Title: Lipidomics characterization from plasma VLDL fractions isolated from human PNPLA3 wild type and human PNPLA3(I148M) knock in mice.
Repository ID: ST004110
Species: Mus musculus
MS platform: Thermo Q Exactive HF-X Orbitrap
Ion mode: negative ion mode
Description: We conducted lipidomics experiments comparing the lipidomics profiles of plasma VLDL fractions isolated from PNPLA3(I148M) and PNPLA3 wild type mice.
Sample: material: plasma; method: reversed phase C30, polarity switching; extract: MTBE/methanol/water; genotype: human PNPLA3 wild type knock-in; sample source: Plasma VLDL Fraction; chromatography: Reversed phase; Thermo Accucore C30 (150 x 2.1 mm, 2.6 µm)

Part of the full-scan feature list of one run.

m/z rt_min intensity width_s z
249.049 0.14 7.5e5 6 -
265.148 0.17 5.9e5 15 -
249.042 0.34 7.9e5 8 -
249.046 0.53 1.1e6 29 -
248.905 0.53 7.0e5 22 -
248.901 0.58 1.1e6 98 -
249.006 0.74 3.7e5 4 -
249.049 0.83 8.6e5 23 -
249.002 0.93 3.9e5 31 -
273.828 0.98 3.9e6 4 -
275.824 0.98 3.4e6 4 -
277.822 0.98 1.1e6 4 -
205.840 0.99 2.3e7 4 -
207.837 0.99 2.1e7 4 -
201.802 0.99 1.7e7 4 -
257.819 0.99 1.5e7 4 -
255.822 0.99 1.4e7 4 -
209.834 0.99 7.3e6 4 -
259.816 0.99 6.3e6 4 -
219.892 0.99 2.8e6 4 -
221.889 0.99 2.5e6 4 -
339.916 0.99 1.9e6 4 -
341.913 0.99 1.7e6 4 -
203.799 0.99 1.6e6 4 -
200.805 0.99 1.5e6 4 -
219.845 0.99 1.4e6 4 -
203.844 0.99 1.4e6 4 -
261.813 0.99 1.4e6 4 -
265.148 0.99 1.1e6 54 -
258.819 0.99 1.0e6 4 -
221.842 0.99 1.0e6 4 -
223.886 0.99 9.1e5 4 -
256.822 0.99 9.1e5 4 -
253.827 0.99 8.3e5 4 -
211.831 0.99 7.6e5 4 -
343.911 0.99 6.6e5 4 -
260.816 0.99 4.5e5 4 -
206.840 0.99 4.2e5 4 -
208.837 0.99 4.1e5 4 -
325.185 0.99 3.8e5 13 1
218.817 0.99 3.5e5 4 -
297.870 1.01 3.2e6 4 -
299.866 1.01 2.9e6 4 -
215.868 1.01 2.3e6 5 -
301.863 1.01 9.5e5 4 -
221.852 1.01 8.8e5 4 -
223.849 1.01 8.5e5 4 -
265.851 1.01 8.2e5 4 -
267.848 1.01 5.0e5 4 -
241.995 1.01 4.1e5 7 -
229.920 1.01 3.5e5 5 -
217.865 1.02 1.5e6 5 -
257.940 1.02 6.5e5 11 -
249.049 1.11 7.9e5 17 -
242.177 1.16 4.3e5 11 -
249.006 1.19 4.4e5 25 -
248.906 1.23 5.7e5 7 -
248.941 1.26 4.2e5 44 -
209.095 1.31 7.3e5 10 1
225.072 1.31 5.5e5 8 -
237.126 1.38 7.7e5 10 1
293.176 1.41 9.5e5 10 1
235.926 1.46 3.5e7 4 1
231.932 1.46 1.4e7 4 -
215.868 1.46 1.2e7 4 -
225.897 1.46 1.1e7 5 -
217.866 1.46 7.3e6 5 -
205.840 1.46 6.9e6 3 -
207.837 1.46 6.4e6 3 -
207.931 1.46 2.9e6 4 -
233.931 1.46 2.6e6 4 -
209.834 1.46 2.1e6 5 -
346.873 1.46 1.4e6 12 -
283.856 1.46 1.3e6 3 -
348.870 1.46 1.1e6 12 -
303.914 1.46 1.1e6 5 1
285.854 1.46 7.7e5 5 -
273.828 1.46 5.5e5 3 -
275.825 1.46 4.9e5 5 -
239.129 1.46 4.0e5 8 -
362.876 1.46 3.4e5 4 -
249.006 1.49 3.9e5 5 -
265.158 1.62 5.3e5 12 1
249.046 1.66 1.0e6 25 -
248.905 1.78 8.1e5 18 -
297.153 1.78 7.4e5 11 1
249.002 1.86 3.5e5 19 -
249.006 1.90 4.4e5 12 -
248.901 1.94 9.8e5 27 -
249.050 1.96 5.8e5 11 -
248.950 1.97 4.0e5 59 -
249.047 2.03 9.8e5 27 -
311.169 2.11 1.4e6 14 1
231.932 2.28 1.6e6 4 -
249.002 2.28 3.6e5 8 -
235.926 2.30 5.6e6 4 1
215.868 2.30 1.0e6 3 -
205.839 2.30 6.8e5 4 -
207.837 2.30 6.1e5 7 -
207.931 2.30 5.2e5 4 -
233.931 2.30 3.8e5 4 -
248.945 2.31 3.5e5 25 -
248.940 2.39 3.7e5 10 -
249.050 2.52 4.5e5 5 -
249.046 2.57 9.7e5 54 -
325.185 2.58 1.0e6 16 1
248.905 2.68 8.3e5 28 -
248.898 2.70 9.0e5 21 -
1733.947 2.80 3.4e5 219 -
249.042 2.88 8.0e5 16 -
248.902 2.92 9.3e5 18 -
249.002 2.94 4.0e5 5 -
248.941 2.94 3.5e5 8 -
249.050 2.95 6.9e5 16 -
248.941 3.04 3.6e5 12 -
248.898 3.11 7.4e5 6 -
248.898 3.20 8.1e5 14 -
231.932 3.23 1.3e6 4 -
249.006 3.23 3.6e5 6 -
231.932 3.29 1.2e6 4 -
207.931 3.29 4.4e5 4 -
233.931 3.29 3.8e5 4 -
540.332 3.31 5.0e5 10 1
248.941 3.35 3.7e5 27 -
248.902 3.39 9.4e5 20 -
573.391 3.50 6.7e6 9 1
513.370 3.50 7.0e5 9 1
572.385 3.50 4.8e5 11 -
248.950 3.51 3.3e5 27 -
248.898 3.54 8.2e5 19 -
249.043 3.54 8.0e5 11 -
296.982 3.62 1.0e6 314 -
228.994 3.62 1.0e6 387 -
249.050 3.63 7.1e5 32 -
485.339 3.65 1.8e6 9 1
350.271 3.78 3.6e5 11 -
248.905 3.79 6.4e5 11 -
248.901 3.81 9.7e5 29 -
249.006 3.81 3.4e5 15 -
248.941 3.84 3.6e5 15 -
248.898 4.10 7.7e5 17 -
249.007 4.12 3.8e5 16 -
249.002 4.19 3.5e5 14 -
249.041 4.24 5.3e5 6 -
231.932 4.31 1.1e6 4 -
249.049 4.40 8.1e5 27 -
249.041 4.46 4.2e5 7 -
338.271 4.47 3.5e5 7 -
248.954 4.61 4.7e5 13 -
249.006 4.69 3.5e5 26 -
248.901 4.71 9.9e5 76 -
248.941 4.71 3.7e5 56 -
249.002 4.95 3.5e5 42 -
249.050 4.96 6.4e5 19 -
352.286 5.02 3.6e6 10 1
249.046 5.02 1.0e6 107 -
568.363 5.14 3.4e5 12 1
231.932 5.24 2.3e6 4 -
346.872 5.24 2.0e6 4 -
348.870 5.24 1.4e6 4 -
249.044 5.30 8.8e5 25 -
235.926 5.37 1.0e7 4 1
231.932 5.37 4.0e6 4 -
346.872 5.37 1.9e6 4 -
225.897 5.37 1.4e6 5 -
348.870 5.37 1.3e6 4 -
207.931 5.37 7.4e5 4 -
233.931 5.37 6.7e5 4 -
356.901 5.37 6.6e5 4 -
210.884 5.37 3.9e5 6 -
248.905 5.43 7.0e5 14 -
248.904 5.60 7.5e5 6 -
231.932 5.63 1.5e6 4 -
352.854 5.63 4.7e5 11 -
248.897 5.67 4.4e5 7 -
248.900 5.83 1.0e6 27 -
249.042 5.97 7.7e5 7 -
248.900 6.11 9.3e5 8 -
248.905 6.16 6.4e5 3 -
231.932 6.22 1.4e6 4 -
249.046 6.23 9.5e5 10 -
249.041 6.35 4.9e5 5 -
248.954 6.50 5.3e5 110 -
249.006 6.53 3.9e5 65 -
248.898 6.55 9.5e5 11 -
248.941 6.55 4.1e5 32 -
249.046 6.57 1.1e6 11 -
249.049 6.61 9.0e5 8 -
249.007 6.64 3.7e5 7 -
572.888 6.66 5.8e5 74 -
586.904 6.66 5.6e5 89 -
604.852 6.66 4.1e5 86 -
552.878 6.66 3.5e5 85 -
618.868 6.67 5.3e5 81 -
574.885 6.67 4.7e5 63 -
606.850 6.67 4.7e5 100 -
502.904 6.67 4.3e5 91 1
588.901 6.67 3.9e5 81 1
248.945 6.67 3.8e5 3 -
570.891 6.69 5.8e5 70 -
355.159 6.69 5.0e5 14 1
654.826 6.69 4.8e5 71 1
518.916 6.69 4.3e5 79 -
248.940 6.72 4.0e5 7 -
249.003 6.73 3.9e5 11 -
622.862 6.74 5.1e5 89 -
248.954 6.77 6.5e5 18 -
504.901 6.79 4.7e5 81 -
516.919 6.85 3.7e5 87 -
584.906 6.89 4.8e5 85 -
249.047 6.95 1.1e6 25 -
620.865 6.95 6.5e5 94 -
248.940 6.98 4.3e5 13 -
249.006 7.07 4.5e5 7 -
346.873 7.07 4.0e5 7 -
248.902 7.11 1.2e6 27 -
248.954 7.19 6.1e5 47 -
608.847 7.23 3.9e5 93 -
248.950 7.23 3.5e5 36 -
249.044 7.24 1.1e6 7 -
249.006 7.24 5.0e5 3 -
248.945 7.26 4.0e5 3 -
249.047 7.35 1.1e6 20 -
248.897 7.36 6.4e5 5 -
248.945 7.38 3.7e5 11 -
465.305 7.39 1.5e6 7 1
249.041 7.44 4.9e5 4 -
813.600 7.45 7.4e5 61 -
745.612 7.51 3.8e6 106 1
248.897 7.51 7.0e5 5 -
735.583 7.51 3.7e5 56 -
814.603 7.52 4.0e5 60 -
726.647 7.54 4.9e5 62 -
725.643 7.58 9.4e5 100 -
249.003 7.74 3.8e5 11 -
235.926 7.77 5.0e6 5 1
222.878 7.77 4.2e5 4 -
248.941 7.82 4.2e5 20 -
248.901 7.86 1.1e6 25 -
249.051 7.86 4.7e5 4 -
249.045 7.93 1.1e6 23 -
249.006 7.96 4.0e5 14 -
249.042 8.01 6.7e5 3 -
249.043 8.11 8.6e5 4 -
346.872 8.12 4.7e5 4 -
348.870 8.12 3.8e5 5 -
249.002 8.15 3.5e5 10 -
249.049 8.17 8.0e5 14 -
248.905 8.22 7.8e5 8 -
249.042 8.24 9.3e5 7 -
248.942 8.27 3.9e5 42 -
249.006 8.34 3.7e5 24 -
248.950 8.39 3.8e5 37 -
248.898 8.46 8.7e5 11 -
248.954 8.49 5.3e5 8 -
383.190 8.56 3.7e5 13 -
248.897 8.61 7.6e5 6 -
249.049 8.66 9.9e5 23 -
248.905 8.66 7.8e5 20 -
346.873 8.72 3.9e5 4 -
235.926 8.74 4.0e6 4 1
249.045 8.80 1.1e6 42 -
248.945 8.87 4.1e5 44 -
248.954 8.88 5.5e5 62 -
249.042 8.96 6.7e5 10 -
248.941 8.96 4.5e5 86 -
248.898 9.02 8.2e5 6 -
249.045 9.18 1.1e6 29 -
248.906 9.38 5.6e5 11 -
248.898 9.46 9.6e5 18 -
248.905 9.56 8.2e5 8 -
248.902 9.63 1.1e6 90 -
249.050 9.66 6.6e5 5 -
249.046 9.74 1.1e6 26 -
249.006 9.76 4.5e5 91 -
225.897 9.79 3.8e5 6 -
403.093 9.87 3.9e5 347 1
248.954 9.93 5.2e5 11 -
248.897 9.94 8.3e5 13 -
249.042 10.09 8.1e5 4 -
248.941 10.16 4.4e5 3 -
249.002 10.16 3.6e5 4 -
249.045 10.17 1.1e6 7 -
248.898 10.19 9.3e5 9 -
249.051 10.22 5.3e5 5 -
249.006 10.23 4.0e5 6 -
248.945 10.26 4.1e5 5 -
249.002 10.32 3.6e5 4 -
249.042 10.36 7.4e5 5 -
248.950 10.41 3.5e5 78 -
701.586 10.47 5.9e5 153 -
249.042 10.50 7.3e5 9 -
248.945 10.52 4.3e5 18 -
249.006 10.55 4.5e5 20 -
249.051 10.57 4.7e5 11 -
248.897 10.74 8.9e5 29 -
248.941 10.74 4.9e5 5 -
249.002 10.74 4.2e5 8 -
248.945 10.80 3.5e5 7 -
249.005 10.85 4.1e5 11 -
248.900 10.92 1.2e6 33 -
248.954 10.98 6.1e5 26 -
248.905 10.99 6.8e5 12 -
249.003 11.03 3.8e5 22 -
249.046 11.08 1.2e6 45 -
228.906 11.11 6.4e5 281 -
248.897 11.13 8.1e5 12 -
249.042 11.17 7.6e5 15 -
248.943 11.30 3.8e5 28 -
844.598 11.38 4.0e5 125 -
248.949 11.50 3.3e5 39 -
248.905 11.51 8.6e5 18 -
249.005 11.52 3.9e5 26 -
248.954 11.54 5.4e5 14 -
249.049 11.60 8.8e5 23 -
235.926 11.63 3.6e6 8 -
231.932 11.63 1.2e6 7 1
352.854 11.63 5.8e5 4 -
469.782 11.63 3.8e5 4 -
257.940 11.64 4.7e5 228 -
248.941 11.66 4.0e5 6 -
248.945 11.71 4.5e5 10 -
248.902 11.73 1.1e6 45 -
249.041 11.76 6.9e5 15 -
346.872 11.82 5.3e5 3 -
348.870 11.82 5.1e5 3 -
248.898 11.86 9.6e5 22 -
248.942 11.95 4.5e5 12 -
249.002 11.95 4.1e5 8 -
720.592 11.98 3.7e5 114 1
249.049 12.05 8.1e5 7 -
797.605 12.09 2.1e6 141 -
249.002 12.09 4.0e5 11 -
248.940 12.15 3.9e5 13 -
843.595 12.18 5.8e5 138 -
346.872 12.18 4.6e5 5 -
248.905 12.20 7.8e5 10 -
719.588 12.21 7.1e5 119 -
828.565 12.21 4.7e5 8 1
798.608 12.28 9.7e5 140 -
777.636 12.28 4.2e5 74 1
248.945 12.28 3.6e5 3 -
850.563 12.33 4.8e6 10 1
747.568 12.33 1.1e6 8 1
249.045 12.39 1.2e6 74 -
729.617 12.40 7.0e6 143 1
709.648 12.40 1.4e6 74 1
466.945 12.40 3.6e5 14 1
536.864 12.41 6.2e5 14 -
482.958 12.41 5.3e5 14 1
586.839 12.41 4.1e5 14 -
280.940 12.43 9.8e5 16 -
384.936 12.43 6.7e5 53 -
542.856 12.43 3.4e5 13 -
500.907 12.44 4.6e5 15 -
552.877 12.46 9.4e5 13 1
396.892 12.46 8.5e5 9 1
293.176 12.46 4.9e5 16 -
514.922 12.46 3.9e5 13 -
472.936 12.46 3.7e5 15 -
504.901 12.47 1.3e6 14 -
516.919 12.47 9.4e5 14 1
280.983 12.47 8.8e5 825 -
499.436 12.47 5.6e5 14 -
456.898 12.47 3.5e5 15 -
249.964 12.47 3.3e5 13 -
782.640 12.49 1.2e7 10 1
426.968 12.49 1.7e6 15 1
248.901 12.49 1.2e6 61 -
518.916 12.49 1.1e6 13 1
502.904 12.49 1.1e6 15 -
538.862 12.49 7.9e5 13 1
468.942 12.49 7.4e5 14 -
470.939 12.49 6.7e5 15 -
527.467 12.49 6.2e5 16 1
484.955 12.49 5.7e5 14 -
850.627 12.49 5.7e5 11 1
425.401 12.49 5.6e5 21 -
455.411 12.49 4.3e5 35 -
555.499 12.49 4.0e5 16 -
492.856 12.49 4.0e5 14 -
588.836 12.49 3.5e5 13 -
556.871 12.49 3.4e5 12 -
550.881 12.50 7.8e5 13 1
506.897 12.50 7.5e5 15 1
344.980 12.52 1.0e6 652 1
722.618 12.52 6.3e5 10 1
458.895 12.52 4.1e5 14 -
781.634 12.53 6.1e5 10 -
411.385 12.53 3.9e5 27 -
249.002 12.53 3.8e5 18 -
506.872 12.53 3.7e5 15 -
249.006 12.54 4.6e5 13 -
740.549 12.56 1.6e7 8 1
808.536 12.56 6.3e5 8 1
739.542 12.57 1.0e6 8 -
248.942 12.60 4.4e5 14 -
762.510 12.65 6.4e5 8 1
249.006 12.71 4.0e5 8 -
894.551 12.72 3.6e5 8 1
